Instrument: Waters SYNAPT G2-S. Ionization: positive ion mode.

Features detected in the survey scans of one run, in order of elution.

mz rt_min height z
354.227 6.41 5.2e3 1
274.144 6.41 5.1e3 -
337.253 6.41 4.9e3 -
145.102 6.41 4.6e3 -
171.117 6.41 4.6e3 -
118.066 6.41 4.2e3 -
213.164 6.41 4.2e3 -
197.133 6.41 3.8e3 -
249.185 6.41 3.8e3 -
157.102 6.41 3.6e3 -
327.177 6.47 1.7e4 -
401.214 6.47 4.0e3 -
287.201 6.55 1.4e5 -
367.136 6.55 1.3e5 1
413.178 6.55 9.8e4 1
199.021 6.55 3.0e4 -
549.265 6.55 1.8e4 -
351.141 6.55 1.6e4 -
269.190 6.55 1.4e4 -
291.121 6.55 1.3e4 -
293.136 6.55 1.3e4 -
237.147 6.55 1.2e4 -
353.156 6.55 9.8e3 -
191.106 6.55 8.3e3 -
322.201 6.55 8.1e3 -
509.274 6.55 6.6e3 -
349.199 6.55 6.3e3 -
123.117 6.55 6.1e3 -
179.143 6.55 6.0e3 -
453.209 6.55 5.9e3 1
427.195 6.55 5.7e3 -
229.159 6.55 5.5e3 -
251.180 6.55 5.1e3 -
389.119 6.55 4.6e3 -
337.162 6.55 4.5e3 -
355.209 6.55 4.3e3 -
201.164 6.55 4.3e3 -
135.117 6.55 4.0e3 -
481.204 6.55 3.7e3 -
356.243 6.61 4.5e4 1
529.261 6.61 2.0e4 1
331.229 6.61 1.4e4 -
177.091 6.61 1.3e4 -
317.211 6.61 9.8e3 -
265.141 6.61 9.8e3 -
400.269 6.61 8.5e3 -
275.164 6.61 7.7e3 -
533.233 6.61 7.4e3 -
231.140 6.61 6.2e3 -
437.177 6.61 6.0e3 1
277.216 6.61 4.2e3 -
535.249 6.61 4.0e3 -
293.173 6.61 3.8e3 -
239.164 6.61 3.8e3 -
261.147 6.61 3.6e3 -
451.193 6.69 3.4e4 1
430.295 6.69 3.0e4 -
253.143 6.69 2.6e4 -
439.192 6.69 1.9e4 1
448.305 6.69 1.0e4 -
513.267 6.69 5.0e3 -
217.032 6.69 5.0e3 -
511.250 6.69 5.0e3 1
147.117 6.69 4.6e3 -
215.106 6.69 4.4e3 -
465.171 6.69 4.1e3 -
445.222 6.69 3.7e3 -
245.153 6.69 3.6e3 -
295.151 6.75 2.6e4 -
344.243 6.75 1.6e4 -
360.274 6.75 1.5e4 -
204.087 6.75 1.2e4 -
138.055 6.75 1.1e4 -
149.096 6.75 1.0e4 -
279.158 6.75 7.6e3 -
411.162 6.75 7.3e3 -
483.219 6.75 6.8e3 1
437.213 6.75 6.7e3 -
151.076 6.75 4.9e3 -
314.233 6.81 9.1e5 1
255.159 6.81 3.6e4 -
355.263 6.81 9.4e3 1
589.297 6.81 7.1e3 -
277.141 6.81 6.9e3 -
175.112 6.81 4.1e3 -
443.188 6.81 4.0e3 -
153.128 6.81 3.9e3 -
358.258 6.89 3.5e5 1
453.172 6.89 5.8e4 -
237.149 6.89 5.3e4 -
357.278 6.89 4.4e4 1
353.193 6.89 3.5e4 1
519.218 6.89 3.2e4 -
257.157 6.89 2.6e4 -
591.312 6.89 2.6e4 -
219.174 6.89 2.5e4 -
165.091 6.89 1.8e4 -
355.172 6.89 9.9e3 -
169.104 6.89 9.4e3 -
487.229 6.89 7.2e3 -
